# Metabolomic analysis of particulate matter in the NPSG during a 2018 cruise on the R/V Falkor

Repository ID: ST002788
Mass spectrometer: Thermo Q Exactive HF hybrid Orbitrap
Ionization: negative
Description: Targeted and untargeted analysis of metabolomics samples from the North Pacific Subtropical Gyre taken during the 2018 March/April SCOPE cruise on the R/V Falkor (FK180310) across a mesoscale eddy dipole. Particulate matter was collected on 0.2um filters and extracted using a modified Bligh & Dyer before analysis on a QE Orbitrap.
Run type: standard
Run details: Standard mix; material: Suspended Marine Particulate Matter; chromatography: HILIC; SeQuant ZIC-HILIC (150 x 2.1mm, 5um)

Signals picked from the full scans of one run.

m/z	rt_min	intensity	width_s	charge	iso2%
61.011	20.04	1.6e5	13	-	-
144.974	20.04	1.2e5	9	-	-
60.967	20.05	5.2e5	9	-	-
136.978	20.05	1.2e5	25	-	-
60.974	20.07	1.6e5	31	-	-
134.984	20.07	9.0e4	20	-	-
107.037	20.08	1.2e5	6	-	-
61.027	20.10	1.7e5	7	-	-
134.985	20.10	1.1e5	11	-	-
60.870	20.13	4.9e5	27	-	-
61.003	20.13	2.0e5	13	-	-
249.970	20.16	8.4e4	7	-	-
142.962	20.17	2.6e5	17	-	-
186.933	20.17	7.0e4	7	-	-
156.056	20.19	1.4e5	9	-	-
117.045	20.19	7.8e4	9	-	-
107.043	20.20	3.5e5	12	-	-
201.078	20.20	1.5e5	18	-	-
178.061	20.20	1.5e5	18	-	-
257.947	20.20	9.3e4	10	-	-
159.067	20.22	5.4e5	9	-	-
133.051	20.22	4.0e5	9	-	-
61.017	20.22	3.2e5	6	-	-
147.067	20.22	2.8e5	16	-	-
67.029	20.22	2.1e5	13	-	-
190.073	20.22	1.9e5	11	-	-
133.059	20.22	1.4e5	7	-	-
158.072	20.22	9.4e4	7	-	-
103.039	20.22	9.0e4	5	-	-
183.067	20.22	8.4e4	7	-	-
177.041	20.22	7.5e4	7	-	-
175.062	20.23	4.5e5	14	-	-
228.089	20.23	1.7e5	7	-	-
162.030	20.23	8.4e4	7	-	-
164.046	20.25	2.6e5	7	-	-
198.078	20.25	2.0e5	16	-	-
96.969	20.25	1.6e5	37	-	-
108.056	20.25	1.3e5	6	-	-
200.094	20.25	1.2e5	5	-	-
112.039	20.25	1.0e5	14	-	-
142.040	20.25	1.0e5	5	-	-
97.003	20.25	8.1e4	9	-	-
147.030	20.25	6.3e4	6	-	-
107.024	20.28	6.5e5	10	-	-
125.035	20.28	4.9e5	9	-	-
137.035	20.28	3.8e5	17	-	-
152.046	20.28	2.8e5	12	-	-
116.024	20.28	2.5e5	13	-	-
138.030	20.28	2.1e5	11	-	-
120.019	20.28	1.8e5	11	-	-
140.046	20.28	1.7e5	10	-	-
151.050	20.28	1.6e5	9	-	-
188.057	20.28	1.6e5	6	-	-
174.067	20.28	1.5e5	10	-	-
127.050	20.28	1.5e5	13	-	-
84.019	20.28	1.4e5	12	-	-
179.057	20.28	1.4e5	9	-	-
104.024	20.28	1.3e5	15	-	-
109.941	20.28	1.2e5	34	-	-
165.077	20.28	1.1e5	11	-	-
158.007	20.29	1.1e5	5	-	-
129.091	20.29	1.0e5	5	-	-
213.073	20.31	1.1e5	6	-	-
60.979	20.31	1.1e5	12	-	-
157.997	20.31	8.6e4	7	-	-
137.940	20.32	2.5e5	36	-	-
227.322	20.32	2.1e5	34	-	-
61.008	20.32	1.7e5	10	-	-
60.974	20.34	1.9e5	6	-	-
157.015	20.34	1.4e5	45	-	-
272.924	20.34	9.4e4	20	-	-
135.944	20.36	5.8e5	60	-	-
78.918	20.36	1.4e5	33	-	-
60.870	20.37	6.3e5	10	-	-
61.010	20.37	1.4e5	7	-	-
61.005	20.37	1.3e5	7	-	-
193.973	20.40	7.8e4	4	-	-
103.039	20.42	1.1e5	6	-	-
258.944	20.43	1.6e5	20	-	-
199.170	20.43	9.0e4	12	-	-
116.927	20.43	8.0e4	18	-	-
60.967	20.45	5.5e5	14	-	-
184.937	20.45	2.1e5	34	-	-
129.091	20.45	1.0e5	15	-	-
162.959	20.46	8.1e4	9	-	-
90.009	20.48	5.5e5	4	-	-
189.078	20.48	5.2e5	9	-	-
94.004	20.48	4.7e5	7	-	-
99.019	20.48	4.2e5	16	-	-
96.008	20.48	3.7e5	5	-	-
150.030	20.48	2.9e5	9	-	-
127.050	20.48	2.7e5	12	-	-
120.019	20.48	2.5e5	11	-	-
132.019	20.48	2.1e5	5	-	-
108.056	20.48	1.8e5	13	-	-
83.993	20.48	1.6e5	22	-	-
203.093	20.48	1.6e5	15	-	-
100.003	20.48	1.5e5	8	-	-
214.933	20.49	1.3e5	30	-	-
60.974	20.51	1.5e5	4	-	-
161.082	20.52	1.7e5	9	-	-
133.059	20.52	1.5e5	25	-	-
174.067	20.52	1.4e5	14	-	-
146.054	20.52	1.1e5	7	-	-
213.089	20.54	1.1e5	7	-	-
187.062	20.55	3.6e5	14	-	-
89.013	20.55	2.3e5	6	-	-
61.010	20.55	1.7e5	26	-	-
193.973	20.55	1.3e5	5	-	-
112.039	20.55	1.1e5	13	-	-
110.035	20.57	6.4e5	14	-	-
125.035	20.57	6.2e5	7	-	-
93.008	20.57	6.1e5	4	-	-
162.066	20.57	5.8e5	9	-	-
186.078	20.57	5.1e5	5	-	-
97.040	20.57	5.0e5	5	-	-
147.067	20.57	4.8e5	10	-	-
149.046	20.57	4.7e5	5	-	-
146.035	20.57	4.6e5	5	-	-
137.035	20.57	4.5e5	9	-	-
160.051	20.57	4.5e5	5	-	-
119.024	20.57	4.4e5	5	-	-
144.056	20.57	4.4e5	6	-	-
202.073	20.57	4.1e5	6	-	-
152.046	20.57	4.1e5	7	-	-
173.046	20.57	3.9e5	9	-	-
161.046	20.57	3.9e5	5	-	-
177.077	20.57	3.8e5	5	-	-
111.019	20.57	3.8e5	9	-	-
198.078	20.57	3.7e5	7	-	-
133.040	20.57	3.6e5	9	-	-
216.089	20.57	3.6e5	5	-	-
164.046	20.57	3.5e5	9	-	-
139.050	20.57	3.3e5	4	-	-
69.008	20.57	3.3e5	22	-	-
146.071	20.57	3.2e5	5	-	-
116.024	20.57	3.2e5	10	-	-
172.062	20.57	3.2e5	9	-	-
190.073	20.57	3.1e5	4	-	-
135.055	20.57	3.0e5	11	-	-
94.029	20.57	2.8e5	8	-	-
201.078	20.57	2.5e5	13	-	-
173.082	20.57	2.3e5	17	-	-
165.077	20.57	2.1e5	15	-	-
135.030	20.57	2.1e5	11	-	-
98.035	20.57	2.0e5	16	-	-
178.062	20.57	2.0e5	17	-	-
134.071	20.57	2.0e5	15	-	-
110.024	20.57	1.9e5	12	-	-
96.056	20.57	1.8e5	54	-	-
76.987	20.57	1.8e5	18	-	-
151.050	20.57	1.7e5	11	-	-
119.060	20.57	1.6e5	13	-	-
191.093	20.57	1.6e5	12	-	-
185.082	20.57	1.5e5	13	-	-
164.082	20.57	1.4e5	16	-	-
200.094	20.57	1.4e5	7	-	-
156.056	20.57	1.4e5	13	-	-
210.078	20.57	1.3e5	14	-	-
196.062	20.57	1.1e5	8	-	-
230.105	20.57	1.1e5	13	-	-
60.979	20.60	1.3e5	19	-	-
84.008	20.63	1.7e5	84	-	-
227.325	20.63	1.4e5	9	-	-
256.947	20.64	2.7e5	59	-	-
257.948	20.66	1.1e5	25	-	-
228.089	20.66	9.9e4	6	-	-
61.036	20.67	2.0e5	42	-	-
99.044	20.67	1.0e5	7	-	-
60.869	20.69	5.0e5	11	-	-
94.963	20.69	1.5e5	58	-	-
200.953	20.69	1.1e5	15	-	-
230.967	20.70	1.6e5	55	-	-
136.978	20.70	1.4e5	46	-	-
213.073	20.70	1.1e5	14	-	-
60.869	20.73	4.8e5	6	-	-
114.935	20.75	3.8e5	148	-	-
283.264	20.75	1.5e5	57	-	-
61.009	20.76	1.8e5	39	-	-
157.015	20.78	2.0e5	44	-	-
61.017	20.79	5.7e5	9	-	-
60.957	20.79	2.1e5	15	-	-
89.013	20.81	1.1e5	7	-	-
60.974	20.82	1.6e5	24	-	-
61.005	20.82	1.3e5	6	-	-
95.979	20.82	1.2e5	74	-	-
174.066	20.82	1.1e5	7	-	-
126.030	20.82	6.9e4	5	-	-
230.967	20.85	1.1e5	5	-	-
208.949	20.87	1.1e5	27	-	-
129.091	20.90	1.2e5	13	-	-
89.023	20.91	1.5e5	95	-	-
161.082	20.91	1.2e5	21	-	-
99.044	20.91	9.5e4	10	-	-
193.973	20.93	1.0e5	24	-	-
108.038	20.94	1.1e5	21	-	-
103.039	20.94	1.1e5	19	-	-
158.007	20.96	1.0e5	15	-	-
60.870	21.01	5.9e5	15	-	-
207.953	21.01	1.1e5	32	-	-
157.051	21.02	4.5e5	5	-	-
174.066	21.02	1.7e5	10	-	-
147.030	21.02	1.1e5	11	-	-
184.062	21.02	9.6e4	19	-	-
158.035	21.02	9.5e4	8	-	-
150.066	21.04	6.4e5	5	-	-
175.062	21.04	6.2e5	5	-	-
108.019	21.04	5.9e5	4	-	-
121.040	21.04	5.4e5	5	-	-
133.051	21.04	5.0e5	5	-	-
90.009	21.04	4.8e5	4	-	-
111.055	21.04	4.7e5	7	-	-
125.035	21.04	4.6e5	7	-	-
97.039	21.04	4.5e5	5	-	-
93.008	21.04	4.0e5	5	-	-
202.073	21.04	3.9e5	5	-	-
150.030	21.04	3.9e5	4	-	-
177.077	21.04	3.6e5	5	-	-
152.046	21.04	3.4e5	5	-	-
160.051	21.04	3.3e5	5	-	-
187.062	21.04	3.3e5	5	-	-
94.004	21.04	3.3e5	5	-	-
67.029	21.04	3.1e5	14	-	-
139.050	21.04	3.1e5	6	-	-
190.073	21.04	3.0e5	12	-	-
186.078	21.04	2.9e5	5	-	-
201.078	21.04	2.6e5	6	-	-
116.024	21.04	2.6e5	5	-	-
134.071	21.04	2.3e5	26	-	-
138.030	21.04	2.3e5	10	-	-
205.072	21.04	2.2e5	5	-	-
120.019	21.04	2.1e5	14	-	-
178.061	21.04	2.1e5	8	-	-
179.057	21.04	2.1e5	4	-	-
84.008	21.04	2.0e5	16	-	-
185.082	21.04	2.0e5	4	-	-
151.050	21.04	1.9e5	6	-	-
154.061	21.04	1.7e5	12	-	-
193.073	21.04	1.7e5	28	-	-
191.057	21.04	1.6e5	26	-	-
104.024	21.04	1.5e5	12	-	-
101.034	21.04	1.4e5	47	-	-
203.093	21.04	1.3e5	11	-	-
183.067	21.04	1.3e5	9	-	-
85.028	21.04	9.8e4	7	-	-
97.003	21.04	9.4e4	6	-	-
78.918	21.05	1.4e5	51	-	-
61.002	21.08	5.1e5	6	-	-
257.947	21.08	9.5e4	8	-	-
230.967	21.11	1.3e5	29	-	-
133.059	21.11	1.1e5	5	-	-
96.959	21.13	1.7e5	17	-	-
60.967	21.14	6.1e5	14	-	-
60.956	21.16	3.0e5	16	-	-
61.009	21.16	1.6e5	8	-	-
83.993	21.16	1.2e5	33	-	-
108.055	21.19	1.7e5	35	-	-
76.987	21.19	1.6e5	15	-	-
193.973	21.19	1.3e5	12	-	-
120.019	21.20	1.7e5	8	-	-
60.869	21.22	4.3e5	5	-	-
61.027	21.23	2.6e5	28	-	-
227.322	21.23	1.8e5	5	-	-
117.019	21.23	1.1e5	9	-	-
208.949	21.23	9.1e4	4	-	-
101.023	21.25	4.3e5	156	-	-
219.088	21.25	9.2e4	7	-	-
60.869	21.26	4.9e5	6	-	-
138.066	21.26	3.9e5	15	-	-
149.962	21.26	2.4e5	24	-	-
98.035	21.26	1.9e5	12	-	-
94.003	21.26	1.8e5	5	-	-
96.969	21.26	1.4e5	32	-	-
60.974	21.28	1.5e5	11	-	-
258.944	21.29	9.6e4	9	-	-
80.964	21.31	3.9e5	16	-	-
151.050	21.31	1.0e5	5	-	-
128.034	21.31	9.5e4	8	-	-
146.024	21.31	8.1e4	5	-	-
60.978	21.32	1.2e5	5	-	-
200.953	21.34	1.0e5	10	-	-
96.910	21.35	1.4e5	12	-	-
129.055	21.35	1.3e5	35	-	-
87.019	21.35	1.2e5	23	-	-
61.027	21.37	3.0e5	5	-	-
60.980	21.37	1.7e5	11	-	-
174.974	21.38	3.6e5	12	-	-
173.977	21.38	3.2e5	10	-	-
257.947	21.38	9.6e4	11	-	-
198.956	21.40	4.3e5	11	-	-
280.906	21.40	2.9e5	9	-	-
188.954	21.40	2.5e5	11	-	-
227.325	21.40	2.0e5	13	-	-
322.919	21.40	8.8e4	8	-	-
118.040	21.41	6.3e5	10	-	-
171.067	21.41	5.9e5	9	-	-
133.051	21.41	5.3e5	10	-	-
133.040	21.41	3.1e5	10	-	-
144.056	21.41	3.0e5	5	-	-
187.062	21.41	2.8e5	10	-	-
264.928	21.41	2.1e5	12	-	-
135.055	21.41	1.8e5	39	-	-
199.956	21.41	1.6e5	5	-	-
203.093	21.41	1.3e5	8	-	-
162.066	21.43	3.6e5	17	-	-
214.933	21.43	1.9e5	8	-	-
158.975	21.43	1.7e5	10	-	-
107.037	21.43	1.3e5	5	-	-
60.869	21.44	4.7e5	10	-	-
196.935	21.44	2.9e5	7	-	-
330.900	21.44	2.3e5	8	-	-
96.056	21.44	1.7e5	11	-	-
165.077	21.44	1.5e5	26	-	-
249.423	21.44	1.3e5	6	-	-
184.062	21.44	1.3e5	13	-	-
100.972	21.44	1.2e5	4	-	-
142.040	21.44	1.1e5	12	-	-
239.923	21.46	5.8e5	8	-	-
114.985	21.46	5.4e5	10	-	-
60.967	21.46	5.0e5	14	-	-
370.892	21.46	3.6e5	8	1	-
344.913	21.46	1.8e5	5	-	-
92.032	21.46	9.2e4	17	-	-
278.941	21.47	3.1e5	7	-	-
293.905	21.47	2.5e5	5	-	-
61.004	21.47	2.2e5	11	-	-
247.912	21.47	2.0e5	6	-	-
61.010	21.47	1.7e5	20	-	-
108.038	21.47	1.4e5	9	-	-
191.093	21.47	1.2e5	7	-	-
188.057	21.47	1.2e5	18	-	-
213.073	21.47	1.1e5	24	-	-
232.084	21.47	1.0e5	8	-	-
204.089	21.47	9.5e4	7	-	-
157.051	21.49	6.0e5	9	-	-
394.851	21.49	5.3e5	4	-	-
147.067	21.49	3.6e5	9	-	-
172.062	21.49	2.9e5	10	-	-
190.073	21.49	2.2e5	17	-	-
260.918	21.49	2.0e5	4	-	-
210.078	21.49	1.9e5	10	-	-
158.035	21.49	1.8e5	5	-	-
193.072	21.49	1.6e5	14	-	-
164.082	21.49	1.4e5	17	-	-
119.060	21.49	1.4e5	11	-	-
205.072	21.49	1.4e5	9	-	-
160.062	21.49	1.3e5	8	-	-
284.906	21.49	1.3e5	5	-	-
161.082	21.49	1.1e5	10	-	-
177.946	21.49	1.0e5	5	-	-
158.046	21.49	7.4e4	6	-	-
206.937	21.50	5.7e5	10	-	-
239.929	21.50	5.0e5	3	-	-
325.891	21.50	4.3e5	4	1	-
230.924	21.50	3.4e5	5	-	-
431.855	21.50	3.3e5	4	-	-
60.957	21.50	2.9e5	17	-	-
190.943	21.50	2.5e5	4	-	-
399.371	21.50	2.3e5	4	2	-
476.857	21.50	2.3e5	4	-	-
270.917	21.50	2.1e5	4	-	-
323.899	21.50	2.0e5	4	-	-
124.001	21.50	2.0e5	6	-	-
171.960	21.50	2.0e5	6	-	-
168.961	21.50	1.6e5	4	-	-
227.320	21.50	1.2e5	6	-	-
135.067	21.50	1.1e5	7	-	-
